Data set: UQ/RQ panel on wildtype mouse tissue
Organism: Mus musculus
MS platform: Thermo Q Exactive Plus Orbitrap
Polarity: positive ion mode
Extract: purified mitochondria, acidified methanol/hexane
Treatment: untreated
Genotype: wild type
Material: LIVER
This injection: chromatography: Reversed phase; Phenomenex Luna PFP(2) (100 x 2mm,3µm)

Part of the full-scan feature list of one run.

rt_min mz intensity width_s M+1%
4.60 812.625 2.5e5 4 63
4.60 838.637 1.2e5 6 61
4.61 618.583 6.2e5 4 42
4.61 600.573 4.6e5 4 -
4.61 601.586 2.2e5 3 -
4.61 817.580 1.3e5 4 -
4.61 785.577 1.2e5 3 -
4.61 960.770 8.5e4 10 -
4.62 644.599 6.1e5 3 47
4.62 820.669 1.3e5 7 -
4.62 662.594 1.1e5 4 -
4.63 626.588 6.5e5 3 45
4.63 641.513 3.6e5 2 50
4.63 615.495 3.4e5 3 41
4.63 636.556 3.1e5 2 43
4.63 610.540 2.5e5 2 45
4.63 601.504 1.5e5 2 -
4.63 798.689 1.4e5 4 -
4.63 664.619 1.2e5 2 52
4.63 917.730 9.2e4 4 -
4.63 631.470 8.8e4 4 43
4.64 719.541 1.9e5 9 -
4.64 647.416 9.4e4 5 -
4.64 916.747 9.1e4 4 -
4.65 800.620 1.4e5 2 64
4.65 778.690 9.8e4 7 -
4.65 805.572 8.3e4 4 -
4.66 924.270 2.8e5 2 82
4.66 934.737 8.8e4 13 -
4.67 623.385 7.4e5 2 40
4.67 906.715 1.4e5 7 -
4.67 696.472 1.2e5 2 -
4.67 872.721 1.0e5 4 -
4.67 861.621 9.8e4 7 -
4.68 750.521 1.4e6 7 49
4.68 836.569 4.5e5 5 67
4.68 892.692 1.4e5 6 -
4.68 706.501 1.2e5 5 -
4.68 775.553 1.1e5 5 74
4.68 774.559 9.8e4 5 -
4.69 663.454 8.9e7 4 47
4.69 680.479 2.6e7 4 47
4.69 708.510 1.2e7 5 49
4.69 685.434 5.7e6 4 45
4.69 736.541 5.4e6 4 52
4.69 701.408 3.2e6 4 46
4.69 762.556 6.6e5 5 60
4.69 792.600 6.3e5 4 64
4.69 663.219 6.1e5 4 46
4.69 732.939 3.9e5 3 49
4.69 722.515 2.8e5 5 51
4.69 975.768 2.5e5 5 72
4.69 807.404 2.4e5 4 82
4.69 663.756 2.3e5 3 47
4.69 797.376 2.0e5 4 -
4.69 806.401 1.8e5 4 -
4.69 798.366 1.7e5 4 56
4.69 796.373 1.2e5 4 -
4.69 663.822 9.8e4 3 91
4.70 607.391 3.0e6 3 43
4.70 726.460 9.5e5 4 53
4.70 663.688 6.3e5 3 46
4.70 812.699 3.2e5 4 -
4.70 834.685 2.4e5 3 49
4.70 663.153 1.7e5 4 53
4.70 680.724 1.5e5 4 66
4.70 739.542 1.3e5 4 -
4.70 794.685 1.3e5 5 -
4.70 691.409 1.1e5 2 -
4.70 663.088 1.1e5 3 -
4.70 606.580 1.1e5 3 -
4.70 766.379 9.7e4 4 71
4.70 752.949 9.5e4 2 -
4.70 648.423 8.8e4 3 51
4.70 664.017 8.4e4 3 41
4.70 708.768 8.4e4 5 49
4.71 819.592 2.4e5 5 -
4.72 731.489 5.7e5 6 41
4.72 814.636 2.9e5 5 49
4.72 907.711 1.3e5 8 50
4.72 921.729 1.1e5 9 -
4.72 788.643 8.7e4 6 -
4.73 632.583 2.0e5 6 45
4.73 833.589 1.4e5 7 -
4.73 936.772 9.4e4 4 -
4.74 840.666 9.0e4 3 77
4.75 787.601 1.1e5 5 -
4.75 952.778 8.6e4 2 -
4.76 761.587 2.2e5 5 -
4.76 756.642 1.4e5 5 58
4.76 690.631 1.3e5 5 45
4.76 957.726 1.0e5 6 70
4.76 892.721 9.2e4 3 -
4.77 834.688 1.9e5 4 -
4.77 638.572 1.5e5 3 47
4.77 794.707 1.0e5 4 -
4.78 628.604 6.3e6 3 46
4.78 602.588 4.7e6 3 43
4.78 620.599 4.2e6 4 45
4.78 642.582 1.1e6 3 25
4.78 666.641 2.9e5 5 45
4.78 617.509 2.1e5 2 43
4.78 608.506 1.1e5 4 37
4.78 915.719 1.1e5 4 70
4.78 615.577 1.0e5 8 -
4.78 748.682 8.9e4 6 51
4.78 917.703 8.3e4 15 69
4.79 646.614 6.3e6 4 47
4.79 668.595 2.2e6 3 48
4.79 941.735 1.6e5 4 66
4.79 739.508 1.3e5 6 57
4.79 833.603 1.2e5 3 -
4.79 967.759 1.0e5 4 69
4.80 684.572 1.3e5 4 49
4.80 936.787 1.1e5 3 -
4.80 616.573 9.7e4 2 -
4.80 828.658 8.8e4 3 79
4.83 842.677 8.9e4 9 -
4.84 704.641 1.0e5 6 53
4.86 764.641 2.5e5 4 49
4.86 769.591 2.2e5 2 54
4.86 790.657 1.9e5 4 53
4.86 795.607 1.6e5 4 -
4.92 634.615 1.5e6 5 46
4.92 616.603 1.1e6 6 44
4.92 656.598 2.9e5 5 48
4.92 998.290 2.2e5 3 73
4.92 660.616 1.6e5 5 49
4.96 608.600 4.7e5 4 48
4.96 626.458 4.2e5 4 47
4.96 943.752 1.0e5 6 68
4.96 750.406 9.6e4 3 55
4.96 938.801 9.4e4 4 -
4.97 917.711 1.1e5 15 -
4.98 610.626 6.9e5 14 46
4.98 604.525 1.2e5 16 40
4.98 935.718 9.5e4 14 -
4.99 610.185 3.1e6 4 58
4.99 631.114 1.2e5 4 54
4.99 652.637 9.9e4 14 44
5.02 771.611 1.9e5 6 62
5.02 766.658 1.9e5 6 56
5.02 792.673 1.5e5 5 -
5.02 797.632 1.5e5 8 63
5.02 740.643 1.3e5 6 57
5.03 742.524 1.4e5 6 66
5.03 751.551 1.1e5 4 -
5.04 648.630 8.7e6 5 47
5.04 630.619 6.2e6 5 46
5.04 670.611 1.7e6 6 48
5.04 612.612 2.9e5 7 46
5.04 686.583 2.0e5 4 39
5.04 741.525 1.8e5 6 -
5.04 740.524 1.3e5 6 -
5.04 750.540 1.0e5 6 -
5.05 883.685 8.3e4 10 -
5.07 603.523 3.2e5 16 -
5.07 632.505 2.7e5 4 46
5.07 796.647 1.1e5 4 -
5.08 622.614 2.6e6 6 46
5.08 620.438 8.4e4 290 36
5.09 604.605 2.0e6 6 45
5.09 933.701 8.6e4 7 62
5.10 941.731 1.1e5 10 -
5.10 907.683 1.0e5 10 67
5.10 940.740 9.5e4 5 -
5.10 819.709 8.6e4 3 -
5.11 793.687 1.6e6 3 62
5.11 644.595 7.5e5 4 45
5.13 749.547 1.5e5 3 -
5.13 919.722 1.2e5 22 62
5.13 971.709 1.2e5 5 75
5.13 937.745 9.0e4 17 -
5.13 915.706 8.6e4 9 81
5.14 744.593 3.4e5 3 52
5.14 966.754 2.7e5 4 79
5.14 727.566 2.5e5 3 60
5.14 911.727 1.5e5 15 -
5.14 867.700 1.2e5 9 63
5.14 912.742 1.1e5 22 68
5.14 894.714 1.1e5 14 -
5.14 765.520 8.3e4 4 -
5.15 774.506 9.8e4 6 -
5.15 928.750 8.9e4 9 72
5.16 902.743 9.0e4 8 56
5.18 992.771 6.8e5 4 75
5.18 997.725 2.1e5 4 60
5.21 662.646 9.8e4 9 51
5.23 685.434 1.1e5 11 -
5.24 916.738 1.2e5 5 -
5.24 917.727 1.1e5 6 52
5.24 947.708 1.0e5 7 70
5.24 963.672 9.8e4 6 -
5.25 636.630 1.6e6 6 45
5.25 618.619 1.1e6 6 46
5.25 942.755 3.0e5 6 76
5.25 658.611 2.1e5 6 54
5.28 638.652 2.9e5 14 -
5.33 639.659 1.1e5 15 -
5.34 684.204 1.9e6 4 67
5.35 615.580 8.7e5 12 43
5.35 968.771 2.3e5 11 -
5.36 631.548 1.1e5 10 -
5.37 794.616 1.7e5 4 44
5.37 793.613 1.6e5 4 -
5.37 917.709 1.2e5 7 -
5.37 890.791 8.4e4 10 -
5.38 634.645 2.5e5 9 38
5.38 895.728 2.1e5 12 -
5.38 892.709 1.3e5 6 -
5.39 891.687 1.4e5 7 -
5.39 869.719 1.4e5 9 64
5.39 904.760 1.0e5 6 -
5.39 886.750 8.7e4 9 64
5.39 935.716 8.5e4 14 -
5.40 628.375 2.1e5 5 39
5.40 909.703 1.4e5 14 66
5.41 883.688 9.7e4 17 64
5.43 994.786 3.8e5 5 67
5.43 969.773 1.8e5 12 -
5.43 973.726 1.2e5 9 70
5.43 989.696 1.1e5 10 69
5.43 999.740 9.6e4 4 -
5.43 608.638 8.4e4 5 38
5.44 650.645 2.3e6 7 47
5.44 632.635 1.6e6 7 48
5.44 672.626 2.4e5 7 48
5.45 614.626 1.0e5 55 -
5.46 699.597 1.6e5 4 50
5.46 721.581 1.1e5 5 -
5.47 921.741 1.1e5 20 -
5.47 685.430 1.0e5 24 -
5.48 939.678 3.2e5 6 61
5.49 944.770 5.7e5 6 70
5.49 918.754 5.6e5 5 66
5.49 965.696 3.0e5 6 68
5.49 949.724 3.0e5 5 67
5.49 923.712 2.8e5 6 68
5.49 892.733 1.9e5 6 -
5.49 893.719 1.9e5 11 -
5.51 972.781 8.5e4 9 -
5.56 812.656 3.1e5 5 66
5.56 795.629 3.1e5 5 60
5.56 842.570 2.3e5 6 56
5.56 817.610 2.0e5 4 60
5.56 833.583 1.8e5 5 60
5.62 970.787 1.9e5 6 67
5.66 664.659 1.5e5 8 48
5.66 646.653 1.0e5 8 45
5.67 893.711 2.1e5 13 -
5.67 897.751 1.2e5 15 56
5.67 888.769 9.0e4 11 41
5.68 871.740 1.1e5 8 63
5.70 868.732 1.1e5 12 77
5.77 894.748 2.9e5 18 87
5.78 899.712 1.3e5 15 68
5.81 915.680 1.7e5 10 -
5.81 916.671 1.1e5 9 -
5.82 946.787 7.7e5 7 67
5.82 967.715 6.1e5 5 66
5.83 941.699 7.8e5 6 66
5.83 951.742 5.8e5 6 66
5.84 920.771 1.0e6 9 68
5.84 925.726 8.0e5 6 63
5.94 901.724 1.8e5 8 70
5.94 844.742 1.1e5 7 58
5.95 896.766 3.3e5 9 68
5.95 870.754 2.7e5 9 66
5.95 917.694 2.1e5 9 59
5.95 891.675 1.8e5 9 67
5.97 875.708 1.6e5 9 60
5.99 758.223 1.0e6 7 73
6.11 974.819 9.4e4 8 71
6.16 685.426 9.0e4 22 -
6.16 612.608 9.0e4 15 -
6.19 640.589 2.7e5 31 -
6.21 666.603 1.0e5 19 45
6.23 641.592 1.2e5 29 -
6.25 948.803 5.2e5 9 67
6.27 969.731 4.6e5 8 65
6.27 953.757 4.3e5 7 68
6.27 871.572 8.5e4 6 66
6.29 943.716 8.6e5 6 63
6.29 922.787 8.2e5 7 67
6.29 927.741 7.3e5 7 67
6.32 610.573 1.5e5 20 -
6.35 920.716 2.0e5 11 -
6.36 898.787 3.6e5 10 63
6.38 903.741 4.3e5 8 65
6.39 877.727 6.0e5 7 62
6.39 872.772 5.4e5 9 63
6.39 893.700 4.7e5 10 62
6.39 919.715 2.9e5 11 -
6.39 851.712 2.4e5 6 57
6.39 846.757 2.2e5 7 57
6.39 867.684 2.0e5 9 56
6.39 879.747 1.3e5 7 -
6.46 612.611 1.1e5 108 -
6.49 668.620 3.4e5 44 44
6.51 950.822 1.4e5 17 78
6.52 971.746 1.0e5 17 -
6.54 610.584 1.2e5 18 -
6.55 924.805 2.9e5 10 73
6.56 929.758 2.3e5 15 57
6.56 945.730 2.2e5 12 68
6.60 955.774 1.1e5 17 -
6.73 976.835 8.6e4 7 68
6.74 696.651 2.8e5 36 47
6.74 638.607 2.6e5 39 47
6.86 905.759 6.0e5 7 65
6.86 900.804 3.2e5 9 66
6.87 921.731 4.8e5 9 62
6.89 879.751 9.0e5 8 60
6.89 874.787 5.5e5 8 62
6.90 895.716 7.4e5 7 62
6.92 853.728 2.6e5 9 58
6.92 848.772 1.4e5 11 64
6.92 931.778 9.5e4 16 -
6.94 832.241 5.6e5 9 81
6.95 666.640 2.2e5 34 45
6.95 869.701 2.2e5 11 60
7.14 909.702 9.7e4 14 53
7.41 949.765 9.7e4 9 62
7.42 907.777 5.0e5 9 60
7.42 923.748 4.1e5 8 64
7.42 902.821 2.4e5 10 62
7.42 933.799 1.2e5 7 63
7.43 909.798 1.0e5 7 -
7.49 881.760 6.6e5 10 58
7.49 897.731 4.3e5 11 60
7.49 876.803 2.9e5 10 59
7.57 855.746 1.4e5 9 58
7.61 871.718 1.3e5 9 57
8.15 783.724 8.9e4 11 -
8.19 906.261 2.0e5 13 91
8.28 925.767 9.7e4 12 62
8.28 909.814 8.8e4 4 -
9.21 893.704 1.1e5 59 -
9.70 615.576 1.3e5 33 -
9.70 828.556 1.1e5 1 -
9.70 879.393 8.7e4 1 -
9.70 610.626 1.0e5 2 48
9.71 776.522 2.9e5 5 51
9.71 783.585 2.6e5 2 -
9.71 781.577 1.1e5 2 -
9.71 815.544 1.1e5 2 -
9.71 909.483 8.9e4 2 -
9.71 738.508 1.7e6 5 44
9.71 768.553 1.1e6 9 47
9.71 770.569 7.3e5 8 43
9.71 788.512 5.2e5 6 46
9.71 808.579 3.5e5 2 -
9.71 814.525 2.0e5 5 -
9.71 832.584 1.4e5 1 56
9.71 794.572 1.2e5 2 28
9.71 801.475 8.4e4 3 -
9.71 763.509 1.4e5 5 -
9.71 750.509 1.3e5 4 55
9.71 796.435 1.0e5 3 -
9.71 820.585 2.3e5 8 52
9.71 796.597 1.5e5 2 -
9.71 795.432 1.2e5 2 -
9.71 827.477 1.2e5 2 -
9.72 808.444 8.6e4 2 -
9.72 809.425 8.8e4 1 -
9.72 889.425 1.1e5 4 -
9.72 959.345 8.8e4 3 -
9.72 891.404 8.4e4 1 -
9.73 970.370 5.6e5 2 63
9.73 969.370 2.0e5 2 -
9.73 895.909 1.2e5 2 115
9.73 865.965 9.1e4 3 -
9.73 610.741 8.3e4 3 62
9.73 960.338 2.3e5 3 71
9.73 967.365 1.2e5 2 95
9.73 779.975 1.2e5 4 -
9.73 803.954 1.0e5 1 -
9.73 878.946 9.8e4 3 99
9.73 821.442 3.1e6 4 -
9.73 821.941 6.6e5 3 34
9.73 814.003 1.3e5 4 -
9.73 910.432 9.1e4 2 -
9.73 894.902 8.7e4 2 129
9.73 973.378 8.6e4 2 89
9.74 980.372 1.9e5 3 75
9.74 935.426 1.5e5 2 65
9.74 833.946 1.4e5 2 146
9.74 863.455 1.3e5 6 -
9.74 805.473 1.2e5 2 -
9.74 886.914 9.2e4 1 113
9.74 966.370 8.9e4 3 -
9.74 987.359 8.7e4 2 77
9.74 820.938 3.5e5 3 -
9.74 905.440 1.1e5 3 -
9.74 878.456 1.1e5 3 -
9.74 900.458 8.9e4 2 -
9.74 890.900 8.5e4 2 69
9.74 836.438 8.5e4 2 86
9.74 860.436 5.3e5 6 52
9.74 847.455 3.3e5 5 -
